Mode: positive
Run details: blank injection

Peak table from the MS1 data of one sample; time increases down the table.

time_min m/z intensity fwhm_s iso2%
8.74 130.0975 1.3e4 28 -
8.74 256.2631 1.1e4 18 -
8.74 151.0324 1.0e4 20 -
8.74 256.1541 1.0e4 30 -
8.77 70.0658 1.7e4 100 -
8.77 161.0920 1.3e4 58 -
8.77 113.0348 7.9e3 12 -
8.80 118.0817 2.4e4 14 -
8.80 147.0553 1.0e4 20 -
8.80 229.1180 9.9e3 48 -
8.80 224.9082 9.7e3 16 -
8.80 73.0403 9.0e3 22 -
8.83 138.0297 3.4e4 18 -
8.83 139.0752 2.6e4 12 -
8.83 217.1909 1.2e4 20 -
8.83 190.1437 1.1e4 34 -
8.83 109.0652 9.7e3 22 -
8.83 170.0924 8.4e3 22 -
8.87 173.1001 1.2e4 32 -
8.87 107.0706 1.1e4 66 -
8.87 76.0399 9.5e3 16 -
8.91 153.0770 1.2e4 39 -
8.91 122.0602 1.1e4 50 -
8.91 135.0804 1.0e4 8 -
8.91 286.2372 9.2e3 8 -
8.94 83.0575 1.6e4 101 -
8.94 83.0633 1.5e4 28 -
8.94 127.0748 1.5e4 32 -
8.94 124.0969 1.5e4 40 -
8.94 145.9855 1.2e4 18 -
8.94 242.0520 1.1e4 10 -
8.94 419.3148 8.9e3 12 -
8.97 124.0412 4.2e4 48 -
8.97 195.0877 1.6e4 26 -
8.97 174.1488 9.9e3 18 -
9.01 208.9343 2.5e4 170 -
9.01 332.3227 1.2e4 16 -
9.01 86.0718 1.2e4 24 -
9.01 290.2686 1.2e4 8 -
9.01 232.1541 1.0e4 17 -
9.01 95.0860 1.0e4 36 -
9.01 78.9563 8.9e3 16 -
9.01 286.1646 8.3e3 30 -
9.04 139.0752 2.5e4 18 -
9.04 182.1175 1.4e4 94 -
9.04 113.0600 1.0e4 22 -
9.08 164.9705 1.6e4 62 -
9.08 244.2017 1.4e4 102 -
9.08 114.0552 1.3e4 204 -
9.08 212.1278 1.3e4 54 -
9.08 190.0498 1.1e4 40 -
9.08 94.0625 9.6e3 12 -
9.08 199.0964 8.0e3 14 -
9.11 176.1393 1.8e4 101 -
9.11 133.0984 1.7e4 52 -
9.11 304.1751 1.1e4 68 -
9.11 197.1283 7.8e3 22 -
9.14 138.0298 3.0e4 52 -
9.14 118.0822 2.3e4 28 -
9.17 179.1066 1.3e4 49 -
9.17 332.2064 1.1e4 28 -
9.17 249.9609 8.2e3 12 -
9.21 181.0396 1.4e4 119 -
9.21 291.0682 1.3e4 95 -
9.21 203.0814 1.2e4 59 -
9.21 285.1805 1.1e4 18 -
9.21 204.1230 1.0e4 22 -
9.21 155.1543 1.0e4 16 -
9.21 197.0085 9.1e3 22 -
9.21 164.1282 8.9e3 12 -
9.21 205.0858 7.8e3 24 -
9.24 162.1124 1.1e4 39 -
9.24 210.9298 1.0e4 42 -
9.27 141.0508 4.3e4 98 -
9.27 73.0403 1.2e4 40 -
9.27 155.0475 1.0e4 40 -
9.27 139.0947 9.3e3 28 -
9.27 221.1259 9.1e3 24 -
9.27 300.1803 8.7e3 8 -
9.31 137.0591 1.3e4 52 -
9.31 290.2685 1.2e4 64 -
9.31 224.1279 9.8e3 36 -
9.34 146.9802 9.2e4 275 -
9.34 423.1824 1.3e4 33 -
9.34 124.0970 1.2e4 16 -
9.34 215.0942 1.2e4 40 -
9.34 126.0744 1.2e4 20 -
9.34 127.0750 1.1e4 46 -
9.34 239.1275 1.0e4 38 -
9.34 254.1597 8.6e3 16 -
9.34 214.1072 8.1e3 18 -
9.38 139.0752 2.7e4 26 -
9.38 118.0910 2.3e4 18 -
9.38 76.0399 1.6e4 54 -
9.38 180.1593 1.2e4 28 -
9.38 126.0775 1.1e4 66 -
9.38 159.1572 1.1e4 22 -
9.38 213.1482 1.0e4 28 -
9.38 99.0808 8.6e3 28 -
9.38 134.1176 8.3e3 40 -
9.38 209.1534 7.2e3 18 -
9.41 200.9680 3.5e4 364 -
9.41 198.7107 3.3e4 22 -
9.41 212.1058 1.7e4 10 -
9.41 133.0990 1.7e4 56 -
9.41 267.1587 1.5e4 87 -
9.41 365.2065 1.1e4 28 -
9.41 266.2323 1.1e4 12 -
9.41 256.1541 1.1e4 28 -
9.41 256.0587 1.0e4 72 -
9.41 134.0965 9.4e3 18 -
9.45 227.1751 1.2e4 79 -
9.45 122.0602 1.1e4 44 -
9.45 241.1432 1.1e4 24 -
9.45 152.1281 1.1e4 14 -
9.45 445.1643 1.0e4 20 -
9.48 198.1124 1.3e4 40 -
9.48 110.0352 9.8e3 22 -
9.51 118.0819 2.6e4 22 -
9.51 173.1002 1.3e4 16 -
9.51 85.0402 1.3e4 102 -
9.54 300.1801 1.3e4 14 -
9.54 224.1854 1.2e4 50 -
9.54 154.0723 1.1e4 36 -
9.54 150.0774 9.9e3 12 -
9.54 107.0706 9.5e3 18 -
9.54 249.9605 7.0e3 14 -
9.58 181.9935 1.9e4 309 -
9.58 224.9081 1.2e4 20 -
9.58 240.1437 1.1e4 40 -
9.58 119.0606 1.0e4 64 -
9.61 186.9524 4.4e4 387 -
9.61 100.0509 1.2e4 40 -
9.61 210.9298 1.2e4 14 -
9.61 145.9855 1.2e4 30 -
9.61 212.0327 8.2e3 18 -
9.64 269.2107 1.3e4 32 -
9.64 115.0756 1.2e4 28 -
9.64 118.0696 1.1e4 110 -
9.64 136.0505 9.8e3 30 -
9.64 147.0845 9.4e3 12 -
9.64 193.1224 8.7e3 58 -
9.68 228.1229 1.8e4 42 -
9.68 161.0920 1.0e4 40 -
9.68 251.1539 9.9e3 44 -
9.68 256.2631 8.9e3 16 -
9.71 163.1229 1.3e4 77 -
9.71 179.0637 1.1e4 22 -
9.71 200.1474 1.0e4 38 -
9.71 199.1327 1.0e4 32 -
9.75 118.0908 2.8e4 32 -
9.75 212.1054 1.5e4 28 -
9.75 182.1540 1.3e4 32 -
9.75 190.0498 1.2e4 32 -
9.75 253.1794 1.1e4 32 -
9.78 139.0752 3.5e4 28 -
9.78 190.1435 1.2e4 22 -
9.78 197.1171 1.1e4 48 -
9.78 210.1698 1.0e4 14 -
9.78 204.1228 9.7e3 28 -
9.78 314.1463 8.8e3 34 -
9.81 210.1003 1.2e4 28 -
9.81 113.0600 1.2e4 34 -
9.81 142.0610 1.1e4 18 -
9.81 296.2579 8.7e3 18 -
9.84 385.0898 1.5e4 12 -
9.84 152.0998 1.2e4 50 -
9.84 211.0104 1.2e4 50 -
9.84 169.1699 1.0e4 22 -
9.84 152.1280 1.0e4 14 -
9.84 140.1181 7.6e3 26 -
9.88 169.1222 1.3e4 24 -
9.88 86.0718 1.3e4 38 -
9.88 149.0841 1.1e4 16 -
9.91 332.3228 1.2e4 18 -
9.91 98.0605 9.7e3 22 -
9.91 206.1395 7.9e3 20 -
9.94 168.1131 1.1e4 28 -
9.94 151.0324 8.9e3 66 -
9.98 138.0296 3.4e4 10 -
9.98 118.0820 2.4e4 70 -
9.98 274.0565 1.6e4 91 -
9.98 155.1542 1.6e4 102 -
9.98 83.0583 1.4e4 20 -
10.01 206.1022 1.1e4 94 -
10.01 251.1540 1.1e4 24 -
10.01 143.0107 8.2e3 12 -
10.04 151.1229 1.4e4 427 -
10.04 190.0497 1.1e4 14 -
10.04 212.0326 7.6e3 8 -
10.04 290.9747 7.4e3 12 -
10.08 127.0750 1.3e4 36 -
10.08 132.0808 1.1e4 49 -
10.08 186.9440 1.0e4 16 -
10.08 219.0892 9.3e3 18 -
10.08 154.0973 8.1e3 16 -
10.11 133.0985 1.8e4 35 -
10.11 120.9724 1.4e4 136 -
10.11 213.1481 1.2e4 18 -
10.11 344.2273 1.2e4 45 -
10.11 241.1431 1.0e4 16 -
10.11 93.0655 8.2e3 14 -
10.15 216.9790 2.0e4 136 -
10.15 70.0658 1.3e4 60 -
10.15 190.1436 1.3e4 23 -
10.15 242.0520 1.0e4 10 -
10.15 135.1169 9.6e3 16 -
10.18 125.0822 1.1e4 20 -
10.18 210.9297 1.1e4 31 -
10.18 230.9162 1.1e4 27 -
10.18 103.0506 8.9e3 16 -
10.21 139.0752 2.9e4 10 -
10.21 227.1388 1.4e4 50 -
10.21 222.9499 1.2e4 95 -
10.25 86.0718 9.6e3 12 -
10.28 199.1328 1.4e4 32 -
10.28 154.0723 1.0e4 24 -
10.28 85.0847 9.2e3 16 -
10.28 162.1124 8.8e3 34 -
10.31 142.0611 1.2e4 34 -
10.31 122.0602 1.0e4 28 -
10.35 156.0402 1.5e4 46 -
10.35 201.1232 1.3e4 31 -
10.35 94.0456 1.2e4 18 -
10.35 194.1288 1.1e4 16 -
10.35 126.0751 1.0e4 58 -
10.35 199.0964 1.0e4 49 -
10.35 127.0751 9.5e3 10 -
10.35 254.1597 8.1e3 18 -
10.35 402.1166 7.1e3 14 -
10.39 214.9837 4.6e4 361 -
10.39 139.0751 2.9e4 12 -
10.39 133.0981 1.3e4 84 -
10.39 212.1278 1.1e4 52 -
10.42 115.0756 1.5e4 116 -
10.42 152.0998 1.3e4 18 -
10.45 83.0576 1.7e4 107 -
10.45 111.0808 1.5e4 208 -
10.45 82.0140 1.3e4 105 -
10.45 256.1540 1.3e4 104 -
10.45 170.1539 9.4e3 22 -
10.45 182.0775 9.1e3 10 -
10.45 123.0367 8.9e3 36 -
10.45 151.9749 8.1e3 10 -
10.48 107.0706 1.1e4 37 -
10.48 272.1851 1.0e4 34 -
10.48 167.9857 8.2e3 16 -
10.52 94.0656 4.2e4 156 -
10.52 365.2065 1.1e4 14 -
10.52 110.0352 9.5e3 28 -
10.55 139.0752 3.1e4 26 -
10.55 244.0234 1.8e4 32 -
10.55 224.9788 1.3e4 20 -
10.55 316.1749 1.1e4 24 -
10.55 229.1432 7.8e3 18 -
10.58 183.9650 1.9e4 32 -
10.58 124.0969 1.3e4 69 -
10.58 304.1751 1.3e4 20 -
10.58 180.1593 1.1e4 12 -
10.58 203.0813 8.5e3 38 -
10.62 142.9385 1.6e4 30 -
10.62 162.0760 1.4e4 248 -
10.62 151.1117 1.3e4 70 -
10.62 142.9480 1.0e4 18 -
10.62 133.0760 9.8e3 10 -
10.62 169.1698 7.5e3 16 -
10.65 212.0841 1.7e4 40 -
10.65 166.9801 1.1e4 62 -
10.65 224.9082 8.2e3 22 -
10.65 239.1636 7.8e3 14 -
10.68 186.2215 1.5e4 136 -
10.68 240.1438 1.3e4 22 -
10.68 119.0857 1.3e4 38 -
10.68 232.1541 1.3e4 77 -
10.68 285.1804 1.1e4 80 -
10.68 174.1488 1.1e4 24 -
10.72 138.0298 2.9e4 62 -
10.72 227.2114 1.3e4 28 -
10.72 151.0324 1.2e4 18 -
10.72 224.1277 1.0e4 20 -
10.75 212.1049 1.8e4 26 -
10.75 173.1001 1.7e4 224 -
10.75 195.0876 1.5e4 201 -
10.75 235.0801 1.4e4 74 -
10.75 250.9874 1.2e4 26 -
10.75 213.1481 1.2e4 68 -
10.75 125.0822 1.0e4 28 -
10.75 167.1007 9.9e3 16 -
10.79 318.1906 1.9e4 130 -
10.79 111.1171 1.4e4 34 -
10.79 242.0781 1.3e4 26 -
10.79 222.1486 1.3e4 170 -
10.79 135.0804 1.1e4 12 -
10.79 199.1075 1.1e4 26 -
10.79 181.0395 1.1e4 12 -
10.79 149.1284 1.0e4 24 -
10.79 134.0600 9.5e3 10 -
10.79 208.1332 8.4e3 30 -
10.82 118.0821 3.1e4 40 -
10.82 118.0907 2.9e4 56 -
10.82 183.0174 2.7e4 169 -
10.82 158.0964 1.6e4 347 -
10.82 156.0402 1.2e4 54 -
10.82 268.9925 1.1e4 36 -
10.82 121.0762 1.1e4 18 -
10.85 98.0605 1.2e4 20 -
10.85 211.0104 1.1e4 28 -
10.85 210.1697 1.0e4 30 -
10.85 255.1585 9.2e3 22 -
10.88 137.0590 1.4e4 68 -
10.88 93.0655 1.1e4 26 -
10.88 153.0770 1.1e4 38 -
10.88 208.1540 7.9e3 18 -
10.91 149.0840 1.4e4 58 -
10.91 161.0919 1.2e4 20 -
10.91 105.0695 1.1e4 14 -
10.91 291.0680 1.0e4 12 -
10.91 255.1951 9.3e3 16 -
10.95 210.1002 1.4e4 94 -
10.95 118.0695 8.9e3 38 -
10.98 146.0599 1.6e4 314 -
10.98 169.1223 1.3e4 112 -
10.98 198.1124 1.3e4 74 -
10.98 127.0749 1.2e4 56 -
10.98 119.1180 1.1e4 40 -
10.98 149.0961 1.1e4 43 -
10.98 215.0942 9.6e3 20 -
11.01 118.0907 2.4e4 44 -
11.01 212.0238 1.6e4 116 -
11.01 152.0998 1.4e4 30 -
11.01 126.0743 9.9e3 10 -
11.01 154.0494 8.7e3 22 -
11.05 139.0751 3.4e4 14 -
11.05 272.1851 1.1e4 46 -
11.05 201.1232 1.0e4 28 -
11.08 85.0765 1.8e4 140 -
11.08 107.0706 1.5e4 44 -
11.08 199.1328 1.2e4 40 -
11.08 142.0610 1.0e4 48 -
11.11 182.1539 1.5e4 66 -
11.11 119.0605 1.2e4 86 -
11.11 256.0586 1.1e4 22 -
11.15 118.1228 7.4e4 204 -
11.15 124.0411 4.8e4 20 -
11.15 212.1051 1.5e4 22 -
11.15 137.0457 1.5e4 70 -
11.15 98.0968 1.2e4 18 -
11.15 180.1592 1.1e4 42 -
11.15 171.1203 8.9e3 18 -
11.18 188.9478 1.9e4 197 -
11.18 148.0869 1.6e4 258 -
11.18 82.0140 1.4e4 42 -
11.18 100.0509 1.4e4 44 -
11.18 224.1277 1.2e4 10 -
11.18 101.1158 1.2e4 32 -
11.18 149.1172 1.1e4 30 -
11.18 222.9498 1.0e4 18 -
11.22 147.1127 4.8e4 301 -
11.22 125.0824 1.3e4 26 -
11.22 127.0752 1.2e4 26 -
11.25 141.0508 4.4e4 42 -
11.25 139.0752 3.2e4 18 -
11.25 95.0860 1.7e4 200 -
11.25 185.0919 1.1e4 38 -
11.25 86.0718 1.1e4 50 -
11.28 164.9705 1.5e4 118 -
11.28 217.1908 1.4e4 8 -
11.28 331.9880 1.4e4 31 -
11.28 132.0808 1.3e4 62 -
11.28 142.0974 1.1e4 42 -
11.28 143.0107 1.1e4 24 -
11.31 196.0126 1.7e4 265 -
11.31 196.1079 1.1e4 16 -
11.34 123.0806 6.7e4 156 -
11.34 124.0411 4.5e4 30 -
11.34 118.0908 3.1e4 34 -
11.34 202.9635 1.5e4 216 -
11.34 199.1077 1.3e4 34 -
11.34 167.1007 1.1e4 26 -
11.34 113.0600 1.1e4 34 -
11.34 118.0695 9.3e3 18 -
11.34 236.0725 8.8e3 16 -
11.38 138.0297 3.0e4 44 -
11.38 150.0773 1.1e4 20 -
11.38 179.1177 8.5e3 22 -
11.41 201.1233 1.2e4 8 -
11.41 139.0946 1.2e4 44 -
11.41 126.0744 1.1e4 30 -
11.41 154.0722 1.1e4 30 -
11.41 161.0919 8.5e3 16 -
11.44 199.0963 1.1e4 30 -
11.44 94.0455 1.0e4 10 -
11.44 203.0813 1.0e4 62 -
11.44 186.9439 8.9e3 22 -
11.44 249.9606 7.9e3 16 -
11.48 94.0656 4.2e4 122 -
11.48 151.1117 1.4e4 12 -
11.48 133.0761 1.1e4 32 -
11.48 153.0770 9.7e3 30 -
11.48 224.1278 9.2e3 20 -
